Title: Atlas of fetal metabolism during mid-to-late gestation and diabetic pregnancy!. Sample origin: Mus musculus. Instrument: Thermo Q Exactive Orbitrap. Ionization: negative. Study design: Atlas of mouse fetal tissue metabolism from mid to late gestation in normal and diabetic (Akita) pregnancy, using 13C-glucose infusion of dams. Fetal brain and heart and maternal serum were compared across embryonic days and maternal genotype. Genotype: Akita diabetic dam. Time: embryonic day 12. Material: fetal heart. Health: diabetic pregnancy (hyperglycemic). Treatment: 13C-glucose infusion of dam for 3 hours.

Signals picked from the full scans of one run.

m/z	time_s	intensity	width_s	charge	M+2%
139.997	230	5.8e4	25	-	-
202.071	230	2.3e4	57	-	-
203.031	230	2.1e4	22	-	-
144.966	230	1.9e4	134	-	-
141.017	230	1.4e4	19	-	-
103.051	234	7.1e4	44	-	-
460.174	234	6.5e4	60	1	-
93.000	234	4.1e4	28	-	-
180.065	234	2.8e4	92	-	-
326.123	234	2.6e4	48	-	-
234.097	234	2.2e4	38	-	-
74.023	234	2.2e4	34	-	-
103.044	234	1.9e4	22	-	-
89.010	237	1.6e5	12	-	-
92.056	237	1.5e5	25	-	-
112.050	237	1.3e5	38	-	-
224.021	237	1.1e5	28	-	-
103.026	237	8.2e4	34	-	-
462.171	237	8.2e4	25	1	-
82.952	237	7.6e4	19	-	-
183.027	237	5.8e4	41	-	-
168.012	237	4.7e4	41	-	-
103.066	237	4.1e4	38	-	-
164.056	237	3.7e4	38	-	-
166.029	237	3.0e4	137	-	-
182.942	237	2.4e4	140	-	-
216.131	237	2.3e4	51	-	-
361.149	237	2.3e4	82	-	-
289.139	237	2.1e4	19	-	-
187.071	237	1.9e4	48	-	-
188.044	240	2.3e5	28	-	-
89.028	240	2.0e5	32	1	15
89.016	240	1.8e5	25	-	-
189.054	240	1.5e5	25	-	-
201.056	240	1.3e5	22	-	-
410.085	240	1.2e5	22	1	-
182.988	240	1.1e5	38	-	-
327.022	240	1.0e5	19	-	-
147.043	240	7.8e4	22	-	-
133.049	240	7.6e4	25	-	-
92.039	240	7.4e4	25	-	-
79.955	240	6.5e4	117	-	-
92.046	240	6.2e4	32	-	-
235.071	240	5.4e4	22	-	-
187.047	240	4.9e4	22	-	-
292.139	240	4.7e4	28	-	-
243.967	240	4.5e4	38	-	-
94.989	240	4.4e4	35	-	-
107.059	240	4.3e4	60	-	-
288.984	240	4.2e4	32	-	-
192.065	240	3.1e4	25	-	-
263.093	240	3.0e4	22	-	-
115.019	240	3.0e4	29	-	-
106.039	240	2.6e4	35	-	-
186.044	243	2.0e5	28	-	-
408.139	243	1.8e5	25	1	-
189.047	243	1.7e5	28	-	-
193.049	243	1.4e5	41	-	-
164.034	243	1.3e5	38	-	-
422.085	243	1.3e5	22	1	-
90.029	243	1.2e5	32	-	-
193.060	243	9.6e4	28	-	-
328.044	243	6.4e4	41	-	-
350.107	243	5.9e4	44	-	-
425.118	243	5.6e4	25	-	-
137.939	243	5.4e4	206	-	-
427.110	243	3.9e4	25	-	-
200.060	243	3.9e4	16	-	-
188.051	243	3.4e4	25	-	-
179.057	243	3.3e4	54	-	-
433.071	243	3.1e4	19	-	-
150.021	243	3.1e4	41	-	-
184.934	243	3.0e4	44	-	-
251.077	243	2.4e4	28	-	-
149.059	243	2.3e4	82	-	-
476.130	243	2.3e4	28	-	-
414.169	243	2.2e4	25	-	-
339.058	243	2.2e4	16	-	-
235.081	243	2.0e4	28	-	-
178.024	243	2.0e4	19	-	-
404.129	246	1.0e5	25	-	-
265.043	246	9.8e4	28	-	-
279.038	246	9.0e4	29	-	-
454.147	246	7.1e4	29	-	-
125.023	246	6.9e4	35	-	-
253.085	246	6.5e4	114	-	-
89.090	246	6.2e4	35	-	-
93.034	246	5.6e4	19	-	-
425.095	246	5.4e4	19	-	-
481.191	246	4.9e4	29	-	-
440.096	246	4.9e4	19	-	-
301.139	246	4.1e4	60	-	-
329.019	246	3.8e4	19	-	-
604.137	246	3.3e4	22	-	-
179.054	246	3.2e4	29	-	-
305.035	246	3.1e4	19	-	-
305.086	246	3.0e4	28	-	-
281.035	246	3.0e4	29	-	-
110.034	246	2.4e4	38	-	-
222.076	246	2.1e4	28	-	-
260.128	246	2.1e4	105	-	-
173.091	246	1.5e4	22	-	-
89.046	249	2.6e5	13	-	-
92.043	249	2.4e5	13	-	-
89.029	249	1.9e5	22	1	-
137.023	249	1.6e5	28	-	-
245.076	249	1.5e5	28	-	-
162.021	249	1.4e5	35	-	-
92.057	249	1.1e5	19	-	-
359.123	249	6.8e4	44	-	-
236.092	249	6.0e4	25	-	-
279.124	249	5.4e4	19	-	-
90.049	249	4.6e4	25	-	-
223.038	249	4.5e4	25	-	-
571.156	249	4.1e4	32	-	-
232.086	249	3.6e4	19	-	-
162.075	249	3.6e4	29	-	-
91.052	249	3.3e4	22	-	-
85.003	249	2.9e4	260	-	-
408.103	249	2.4e4	19	-	-
327.043	249	2.4e4	22	-	-
182.947	249	2.2e4	35	-	-
80.010	249	1.8e4	73	-	-
233.082	252	1.5e5	25	1	-
182.934	252	1.2e5	57	-	-
90.035	252	9.7e4	32	-	-
413.166	252	7.9e4	29	-	-
149.054	252	7.3e4	25	-	-
382.051	252	5.4e4	32	-	-
204.050	252	5.1e4	29	-	-
406.090	252	4.5e4	25	-	-
296.098	252	4.2e4	47	-	-
174.039	252	3.5e4	44	-	-
166.076	252	2.8e4	216	-	-
243.122	252	2.7e4	63	-	-
120.044	252	2.6e4	47	-	-
379.098	252	2.5e4	13	-	-
239.038	255	8.5e4	28	-	-
390.114	255	4.9e4	25	-	-
184.987	255	4.8e4	121	-	-
78.994	255	3.4e4	25	-	-
148.060	255	3.3e4	38	-	-
231.122	255	3.2e4	44	-	-
154.024	255	3.2e4	41	-	-
210.070	255	2.7e4	16	-	-
245.067	255	2.4e4	29	-	-
170.044	255	2.1e4	51	-	-
339.049	259	2.3e5	16	-	-
116.034	259	2.1e5	29	-	-
172.060	259	1.3e5	38	-	-
184.966	259	7.4e4	16	-	-
155.033	259	7.4e4	25	-	-
157.011	259	6.5e4	22	-	-
219.076	259	5.3e4	31	-	-
166.060	259	4.8e4	38	-	-
346.117	259	3.8e4	16	-	-
210.079	259	3.7e4	140	-	-
174.075	259	3.6e4	19	-	-
387.120	259	2.5e4	19	-	-
226.952	259	2.4e4	210	-	-
126.029	259	2.0e4	38	-	-
92.036	262	1.5e5	38	-	-
197.020	262	1.3e5	32	-	-
226.082	262	1.2e5	32	-	-
185.080	262	1.2e5	48	-	-
372.103	262	9.3e4	16	-	-
130.069	262	5.6e4	25	-	-
173.982	262	4.5e4	19	-	-
362.076	262	3.6e4	44	-	-
159.028	262	3.5e4	29	-	-
168.057	262	2.4e4	133	-	-
125.045	262	2.1e4	16	-	-
207.076	265	2.2e5	22	1	-
193.070	265	1.1e5	35	-	-
144.974	265	7.0e4	57	-	-
363.089	265	3.7e4	22	-	-
121.013	265	2.7e4	127	-	-
229.092	265	2.7e4	29	-	-
121.032	265	2.4e4	45	-	-
286.089	265	2.4e4	35	-	-
131.083	265	2.3e4	35	-	-
166.031	265	2.3e4	76	-	-
342.263	265	1.8e4	22	-	-
183.101	265	1.6e4	51	-	-
270.100	268	1.2e5	38	-	-
348.089	268	8.2e4	41	-	-
130.091	268	5.5e4	35	-	-
106.942	268	4.3e4	41	-	-
130.080	268	4.0e4	25	-	-
202.115	268	2.4e4	38	-	-
150.015	268	1.7e4	22	-	-
236.978	271	1.1e5	19	-	-
308.072	271	7.2e4	19	-	-
302.034	271	6.0e4	16	-	-
309.067	271	5.8e4	16	-	-
130.089	271	3.7e4	35	-	-
448.174	271	3.4e4	60	1	-
322.113	271	3.0e4	32	-	-
267.082	271	1.9e4	13	-	-
130.094	271	1.6e4	25	-	-
